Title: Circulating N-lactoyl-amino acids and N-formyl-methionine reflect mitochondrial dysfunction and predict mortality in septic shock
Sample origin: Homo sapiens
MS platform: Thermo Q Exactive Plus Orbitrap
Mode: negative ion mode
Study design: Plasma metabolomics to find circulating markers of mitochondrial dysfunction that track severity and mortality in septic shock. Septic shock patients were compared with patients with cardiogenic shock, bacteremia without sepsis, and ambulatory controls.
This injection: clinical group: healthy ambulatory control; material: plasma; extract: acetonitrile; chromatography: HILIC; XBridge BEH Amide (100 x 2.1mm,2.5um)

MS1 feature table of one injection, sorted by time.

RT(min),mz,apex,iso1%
4.65,145.062,5.1e4,-
4.65,217.119,4.6e4,-
4.65,178.072,4.6e4,-
4.65,282.034,4.6e4,-
4.65,229.049,4.4e4,-
4.65,118.952,4.1e4,-
4.65,164.978,3.7e4,-
4.65,173.082,3.6e4,-
4.65,142.996,3.6e4,-
4.65,305.023,3.5e4,-
4.65,365.136,3.0e4,-
4.67,202.109,2.8e5,-
4.67,339.056,1.5e5,-
4.67,154.062,9.3e4,-
4.67,173.093,8.7e4,-
4.67,159.066,5.3e4,-
4.67,198.114,5.2e4,-
4.67,225.088,3.1e4,-
4.67,159.078,3.0e4,-
4.69,286.017,1.1e5,-
4.69,213.113,1.0e5,-
4.69,321.994,8.5e4,-
4.69,346.038,6.1e4,-
4.69,338.060,5.3e4,-
4.71,204.014,5.3e5,-
4.71,264.035,2.2e5,-
4.71,111.031,1.8e5,-
4.71,209.057,1.6e5,-
4.71,504.132,1.1e5,-
4.71,266.014,1.0e5,-
4.71,469.056,8.3e4,-
4.71,261.972,6.9e4,-
4.71,297.949,6.8e4,-
4.71,244.006,4.8e4,-
4.71,299.946,4.7e4,-
4.71,141.011,3.6e4,-
4.73,142.087,2.4e5,-
4.73,226.058,1.2e5,-
4.73,189.077,2.9e4,-
4.75,311.666,1.1e5,-
4.75,106.044,9.1e4,-
4.75,283.078,9.0e4,-
4.75,403.122,7.2e4,-
4.75,294.993,6.3e4,-
4.75,201.113,5.2e4,-
4.75,199.072,4.3e4,-
4.75,108.020,3.0e4,-
4.75,176.072,3.0e4,-
4.75,158.939,3.0e4,-
4.77,468.171,5.8e5,15
4.77,365.071,4.8e5,7
4.77,222.135,3.9e5,11
4.77,214.102,2.9e5,-
4.77,122.000,2.7e5,-
4.77,403.027,2.2e5,-
4.77,797.096,1.6e5,34
4.77,608.049,1.6e5,16
4.77,322.065,1.5e5,-
4.77,673.192,1.4e5,-
4.77,171.041,1.3e5,-
4.77,166.003,1.3e5,-
4.77,208.062,9.3e4,-
4.77,208.935,9.2e4,-
4.77,319.143,7.2e4,-
4.77,164.998,6.1e4,-
4.77,107.050,6.0e4,-
4.77,281.957,5.9e4,-
4.77,305.039,5.6e4,-
4.77,236.002,5.6e4,-
4.77,460.986,5.3e4,-
4.77,278.044,4.9e4,-
4.77,213.096,3.6e4,-
4.77,255.965,3.6e4,-
4.77,502.971,3.6e4,-
4.77,245.078,3.6e4,-
4.77,207.103,2.9e4,-
4.79,262.070,5.1e5,15
4.79,445.012,3.3e5,13
4.79,112.015,2.9e5,-
4.79,238.025,2.9e5,11
4.79,111.031,2.7e5,-
4.79,383.123,2.1e5,-
4.79,590.109,1.9e5,-
4.79,217.083,1.8e5,-
4.79,163.040,1.8e5,-
4.79,140.023,1.7e5,-
4.79,283.030,1.6e5,-
4.79,443.047,1.2e5,-
4.79,190.052,1.2e5,-
4.79,181.064,1.0e5,-
4.79,202.049,1.0e5,-
4.79,119.050,8.2e4,-
4.79,466.206,6.9e4,-
4.79,93.035,6.8e4,-
4.79,136.040,6.4e4,-
4.79,324.072,6.4e4,-
4.79,401.062,6.3e4,-
4.79,344.073,6.2e4,-
4.79,405.104,5.6e4,-
4.79,588.144,5.3e4,-
4.79,88.988,5.2e4,-
4.79,526.130,4.8e4,-
4.79,813.069,4.5e4,-
4.79,325.077,4.2e4,-
4.79,472.031,4.0e4,-
4.79,97.018,3.6e4,-
4.79,441.081,3.4e4,-
4.79,407.070,3.2e4,-
4.81,360.130,1.8e5,-
4.81,267.010,1.7e5,-
4.81,148.041,1.3e5,-
4.81,650.033,6.5e4,-
4.81,648.068,4.6e4,-
4.81,467.091,4.2e4,-
4.81,280.084,4.0e4,-
4.81,284.052,3.9e4,-
4.83,182.025,4.5e5,-
4.83,182.114,2.4e5,-
4.83,194.906,1.3e5,-
4.83,277.074,7.1e4,-
4.83,220.971,6.4e4,-
4.83,180.148,5.3e4,-
4.83,171.066,5.2e4,-
4.83,409.035,4.6e4,-
4.83,204.088,3.9e4,-
4.83,206.058,3.7e4,-
4.83,166.029,3.3e4,-
4.85,476.025,3.7e5,-
4.85,145.014,3.2e5,-
4.85,339.092,2.4e5,-
4.85,156.053,2.1e5,-
4.85,327.063,1.4e5,-
4.85,386.987,1.2e5,-
4.85,296.135,1.1e5,-
4.85,212.953,9.9e4,-
4.85,181.948,8.6e4,-
4.85,128.029,8.2e4,-
4.85,345.002,7.4e4,-
4.85,197.082,4.8e4,-
4.85,136.024,4.7e4,-
4.85,136.007,4.5e4,-
4.85,299.968,4.5e4,-
4.85,361.007,4.1e4,-
4.85,200.969,4.1e4,-
4.87,79.957,5.4e5,-
4.87,198.075,4.1e5,-
4.87,124.002,3.5e5,-
4.87,117.069,3.1e5,-
4.87,156.064,1.1e5,-
4.87,210.038,7.8e4,-
4.87,255.134,7.6e4,-
4.87,185.994,7.1e4,-
4.87,200.986,5.6e4,-
4.87,138.020,5.5e4,-
4.87,214.049,3.7e4,-
4.87,234.062,3.5e4,-
4.87,350.078,3.3e4,-
4.87,98.044,3.1e4,-
4.89,136.892,5.2e5,-
4.89,418.001,4.6e5,-
4.89,307.047,4.3e5,-
4.89,543.015,3.3e5,14
4.89,227.961,2.7e5,-
4.89,192.029,2.3e5,-
4.89,564.997,1.9e5,-
4.89,275.032,1.9e5,-
4.89,135.895,1.8e5,-
4.89,125.004,1.7e5,-
4.89,646.048,1.6e5,-
4.89,257.078,1.3e5,-
4.89,351.074,1.3e5,-
4.89,189.040,1.1e5,-
4.89,164.012,1.0e5,-
4.89,194.026,1.0e5,-
4.89,328.963,9.5e4,-
4.89,690.012,7.8e4,-
4.89,433.974,7.4e4,-
4.89,132.900,7.1e4,-
4.89,137.892,6.8e4,-
4.89,343.995,6.6e4,-
4.89,419.996,6.2e4,-
4.89,334.095,6.0e4,-
4.89,132.020,5.6e4,-
4.89,237.072,5.5e4,-
4.89,84.046,5.2e4,-
4.89,140.047,5.0e4,-
4.89,397.116,4.5e4,-
4.89,297.973,4.4e4,-
4.89,80.965,4.2e4,-
4.89,566.993,3.7e4,-
4.89,227.087,3.1e4,-
4.89,154.037,2.8e4,-
4.91,521.033,4.5e5,-
4.91,499.052,4.1e5,-
4.91,125.007,3.0e5,-
4.91,116.031,2.9e5,-
4.91,88.041,2.6e5,-
4.91,286.978,2.6e5,-
4.91,183.963,1.6e5,-
4.91,119.976,1.5e5,-
4.91,174.077,1.4e5,-
4.91,668.030,1.2e5,-
4.91,396.019,1.2e5,-
4.91,624.066,1.1e5,-
4.91,337.095,1.0e5,-
4.91,793.044,9.5e4,-
4.91,379.069,7.0e4,-
4.91,501.047,6.9e4,-
4.91,558.989,6.6e4,-
4.91,345.097,6.0e4,-
4.91,81.953,6.0e4,-
4.91,422.029,4.6e4,-
4.91,106.981,4.3e4,-
4.91,174.105,3.3e4,-
4.91,310.009,3.2e4,-
4.93,292.140,2.7e5,-
4.93,164.000,2.2e5,-
4.93,175.018,1.3e5,-
4.93,482.124,1.3e5,-
4.93,185.057,1.2e5,-
4.93,423.175,1.0e5,-
4.93,417.155,9.9e4,-
4.93,122.025,9.7e4,-
4.93,150.017,8.5e4,-
4.93,353.007,6.6e4,-
4.93,310.997,6.4e4,-
4.93,285.095,5.2e4,-
4.93,580.971,3.8e4,-
4.95,255.088,5.6e5,14
4.95,130.051,2.7e5,-
4.95,208.985,2.6e5,-
4.95,298.160,2.5e5,-
4.95,334.082,6.8e4,-
4.95,145.051,5.0e4,-
4.97,181.966,4.5e5,-
4.97,292.072,2.3e5,-
4.97,338.109,1.3e5,-
4.97,169.062,8.2e4,-
4.97,246.003,6.0e4,-
4.97,104.007,4.6e4,-
4.97,141.073,3.0e4,-
4.99,113.024,6.7e5,-
4.99,299.089,6.1e5,-
4.99,206.010,4.9e5,-
4.99,298.092,1.4e5,-
4.99,158.119,1.1e5,-
4.99,288.014,9.0e4,-
4.99,202.109,6.1e4,-
5.01,116.972,4.3e5,-
5.01,131.035,4.0e5,-
5.01,245.043,2.7e5,-
5.01,261.029,1.6e5,-
5.01,118.970,1.4e5,-
5.01,135.040,1.4e5,-
5.01,369.121,1.3e5,-
5.01,193.018,1.1e5,-
5.01,213.113,9.8e4,-
5.01,94.925,8.9e4,-
5.01,247.040,7.4e4,-
5.01,115.052,7.0e4,-
5.03,82.954,6.6e5,-
5.03,360.097,3.6e5,-
5.03,142.051,2.8e5,-
5.03,210.075,2.2e5,-
5.03,93.010,1.5e5,-
5.03,123.961,1.5e5,-
5.03,375.141,1.2e5,-
5.03,141.023,6.3e4,-
5.05,202.072,6.4e5,-
5.05,129.019,6.3e5,-
5.05,314.155,5.9e5,-
5.05,187.072,5.6e5,-
5.05,287.052,4.6e5,-
5.05,330.150,4.2e5,-
5.05,364.162,4.0e5,-
5.05,324.130,3.3e5,-
5.05,278.062,3.1e5,-
5.05,111.020,3.1e5,-
5.05,127.001,2.1e5,-
5.05,124.024,1.9e5,-
5.05,160.062,1.6e5,-
5.05,135.045,1.0e5,-
5.05,275.089,9.5e4,-
5.05,172.098,8.5e4,-
5.07,176.039,6.5e5,-
5.07,175.072,6.4e5,-
5.07,275.108,5.1e5,-
5.07,73.020,5.0e5,-
5.07,356.102,4.9e5,-
5.07,299.136,4.8e5,-
5.07,305.023,4.1e5,-
5.07,362.122,3.9e5,-
5.07,132.066,3.5e5,-
5.07,278.118,3.2e5,-
5.07,370.181,3.0e5,-
5.07,173.093,2.4e5,-
5.07,296.135,2.3e5,-
5.07,253.081,1.7e5,-
5.07,147.040,1.6e5,-
5.07,201.113,1.5e5,-
5.07,185.057,1.4e5,-
5.07,264.035,1.3e5,-
5.07,84.009,1.3e5,-
5.07,263.012,1.1e5,-
5.07,314.092,1.1e5,-
5.07,387.026,1.0e5,-
5.07,132.868,8.5e4,-
5.07,143.021,7.4e4,-
5.09,326.146,4.9e5,-
5.09,269.088,4.8e5,28
5.09,332.166,4.6e5,-
5.09,107.035,2.5e5,-
5.09,169.070,2.0e5,-
5.09,203.067,1.9e5,-
5.09,161.009,1.6e5,-
5.09,118.045,1.5e5,-
5.09,179.045,1.4e5,-
5.09,311.666,1.3e5,-
5.09,186.077,1.2e5,-
5.09,259.013,1.1e5,-
5.09,264.088,1.0e5,-
5.09,241.093,9.0e4,-
5.09,127.051,8.7e4,-
5.09,126.017,8.6e4,-
5.09,330.113,8.3e4,-
5.09,328.107,8.2e4,-
5.09,247.069,8.1e4,-
5.09,306.087,6.8e4,-
5.11,225.054,4.9e5,-
5.11,299.098,4.0e5,-
5.11,305.119,3.8e5,-
5.11,145.062,3.5e5,-
5.11,133.051,2.7e5,-
5.11,133.014,2.3e5,-
5.11,249.062,2.2e5,-
5.11,190.072,2.2e5,-
5.11,112.016,2.0e5,-
5.11,217.136,1.6e5,-
5.11,160.025,1.2e5,-
5.11,334.127,1.2e5,-
5.11,246.981,1.1e5,-
5.11,331.146,1.1e5,-
5.11,413.116,9.8e4,-
5.13,115.040,5.4e5,-
5.13,142.020,4.1e5,-
5.13,404.707,2.3e5,-
5.13,318.113,2.2e5,-
5.13,237.091,2.2e5,-
5.13,91.004,2.0e5,-
5.13,113.029,1.8e5,-
5.13,89.021,1.6e5,-
5.13,181.009,1.4e5,-
5.13,327.101,1.4e5,-
5.13,215.016,1.4e5,-
5.13,565.229,1.3e5,-
5.13,119.030,1.3e5,-
5.13,325.125,1.2e5,-
5.13,264.073,1.2e5,-
5.13,166.044,9.1e4,-
5.13,193.035,7.6e4,-
5.14,216.099,3.7e5,-
5.14,171.066,2.3e5,-
5.14,178.975,2.1e5,-
5.14,184.991,2.0e5,-
5.14,345.161,2.0e5,-
5.14,88.996,1.6e5,-
5.14,311.109,1.6e5,-
5.14,107.042,1.6e5,-
5.14,114.992,1.5e5,-
5.14,367.143,1.5e5,-
5.14,113.993,1.5e5,-
5.14,201.038,1.4e5,-
5.14,99.028,1.3e5,-
5.14,109.041,1.3e5,-
5.14,199.007,1.2e5,-
5.14,171.027,1.2e5,-
5.14,401.076,9.9e4,-
5.14,224.055,9.5e4,-
5.14,113.019,9.2e4,-
5.14,128.010,7.0e4,-
5.14,225.027,6.8e4,-
5.16,122.045,6.9e5,-
5.16,197.082,6.3e5,-
5.16,97.030,5.1e5,-
5.16,153.017,5.1e5,-
5.16,156.027,4.7e5,-
5.16,110.045,3.2e5,-
5.16,99.045,3.1e5,-
5.16,112.017,2.8e5,-
5.16,227.079,2.7e5,-
5.16,267.079,2.6e5,-
5.16,92.064,2.5e5,-
5.16,86.052,2.2e5,-
5.16,139.051,2.1e5,-
5.16,182.057,1.9e5,-
5.16,339.141,1.9e5,-
5.16,237.072,1.6e5,-
5.16,221.034,1.5e5,-
5.16,91.059,1.5e5,-
5.16,151.059,1.3e5,-
